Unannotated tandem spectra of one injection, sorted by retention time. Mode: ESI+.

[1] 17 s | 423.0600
mz <- c(80.9480, 185.0419, 203.0524, 365.1056, 366.1088)
height <- c(10, 19, 31, 100, 8)

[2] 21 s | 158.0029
mz <- c(55.9349, 74.9312, 78.9972, 84.9597, 97.0076, 100.0756, 106.9919, 111.9683, 125.0025, 128.0706, 128.9507, 135.9452, 146.9613, 153.9557)
height <- c(16, 9, 8, 21, 36, 7, 43, 10, 100, 33, 19, 8, 12, 7)

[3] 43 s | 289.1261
mz <- c(84.9599, 97.0285, 109.0284, 127.0389, 173.0114, 201.0066, 219.0176, 236.9843, 237.0268, 242.9071, 247.0109, 254.9950, 273.0053, 289.1252)
height <- c(9, 3, 3, 9, 4, 3, 10, 3, 5, 4, 2, 17, 5, 100)

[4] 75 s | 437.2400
mz <- c(149.0231, 294.0256, 372.7263, 437.2365)
height <- c(24, 5, 4, 100)

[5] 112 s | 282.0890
mz <- c(92.0494, 108.0444, 109.0477, 124.0870, 125.0906, 157.0150, 158.0068, 159.0105, 204.0439, 205.0470, 206.0391, 207.0426, 213.1135, 282.0896)
height <- c(15, 27, 6, 64, 13, 5, 44, 5, 6, 11, 100, 12, 7, 23)

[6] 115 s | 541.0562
mz <- c(92.0494, 108.0444, 116.0277, 156.0114, 157.0149, 271.0316, 272.0341)
height <- c(9, 16, 4, 100, 3, 62, 4)

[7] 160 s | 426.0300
mz <- c(80.9478, 93.0575, 108.0443, 116.0275, 156.0114, 156.0807, 183.0917, 247.0529, 275.0596, 329.0256, 367.0356, 385.0483, 426.0352)
height <- c(3, 2, 15, 9, 100, 7, 3, 8, 2, 42, 11, 15, 9)

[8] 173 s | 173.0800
mz <- c(57.0340, 90.9033, 99.0031, 122.0193, 130.0612, 130.9666, 131.9298, 132.0037, 146.0811, 148.9771, 149.9406, 150.0143, 156.0655, 173.0786)
height <- c(4, 21, 7, 54, 4, 4, 22, 23, 12, 8, 63, 100, 4, 77)

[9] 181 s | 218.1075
mz <- c(59.0496, 87.0442, 97.9912, 116.0020, 120.9274, 153.9368, 159.0082, 172.9523, 177.0185, 194.9838, 202.0760, 203.0854, 204.0894, 218.1090)
height <- c(1, 14, 1, 1, 1, 2, 1, 2, 1, 1, 1, 22, 1, 100)

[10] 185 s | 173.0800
mz <- c(57.0340, 90.9033, 99.0032, 122.0193, 130.0610, 131.9298, 132.0036, 146.0811, 148.9776, 149.9405, 150.0143, 156.0652, 167.9512, 173.0786)
height <- c(4, 24, 10, 57, 4, 27, 21, 10, 6, 73, 100, 5, 5, 78)

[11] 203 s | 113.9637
mz <- c(62.0242, 71.0294, 72.9375, 80.0346, 90.9478, 91.0009, 96.0808, 100.0243)
height <- c(4, 100, 10, 21, 5, 3, 3, 4)

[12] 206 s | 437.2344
mz <- c(80.9482, 82.9453, 100.0986, 112.0266, 437.2360)
height <- c(14, 4, 3, 2, 100)

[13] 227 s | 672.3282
mz <- c(268.0965, 269.0999, 286.1069, 287.1107, 314.1379, 315.1413)
height <- c(100, 7, 46, 4, 45, 4)

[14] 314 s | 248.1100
mz <- c(80.9480, 124.0869, 125.0905, 148.0869, 162.0428, 248.1134)
height <- c(7, 100, 10, 4, 4, 11)

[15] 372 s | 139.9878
mz <- c(56.0500, 57.9353, 98.9613, 99.0554, 116.9719, 117.9806, 139.9879)
height <- c(6, 11, 8, 4, 100, 4, 15)

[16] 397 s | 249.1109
mz <- c(59.0496, 73.0287, 124.0870, 125.0715, 148.0872, 162.0428, 189.0298, 190.0974, 207.1242)
height <- c(3, 3, 15, 3, 2, 100, 2, 10, 12)

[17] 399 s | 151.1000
mz <- c(68.0498, 78.9989, 88.0043, 89.0597, 97.0095, 106.0148, 110.0713, 111.0202, 115.9641, 116.9720, 128.0192, 133.9746, 138.9801)
height <- c(3, 8, 100, 10, 55, 3, 12, 30, 25, 4, 5, 16, 10)

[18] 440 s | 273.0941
mz <- c(55.0556, 58.9116, 62.0862, 230.1405, 231.1235, 232.0698, 247.1763, 262.9559, 273.0945)
height <- c(1, 1, 2, 16, 8, 9, 2, 2, 100)

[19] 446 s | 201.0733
mz <- c(55.0037, 59.0609, 162.0427, 185.0809, 185.1069, 201.0734)
height <- c(1, 1, 1, 1, 1, 100)

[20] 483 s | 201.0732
mz <- c(105.0735, 147.9261, 162.0425, 185.1075, 201.0733)
height <- c(1, 1, 1, 1, 100)

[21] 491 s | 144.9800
mz <- c(59.0608, 62.9294, 85.0397, 103.9556, 121.9661, 144.9821)
height <- c(7, 17, 2, 17, 100, 4)

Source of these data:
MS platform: Q Exactive
Preparation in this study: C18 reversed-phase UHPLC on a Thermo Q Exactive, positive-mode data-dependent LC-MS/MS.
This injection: run type: standard; material: standard mix; method: C18 reversed-phase UHPLC, Q Exactive, positive mode
Dataset: EMP 500 Metabolomics
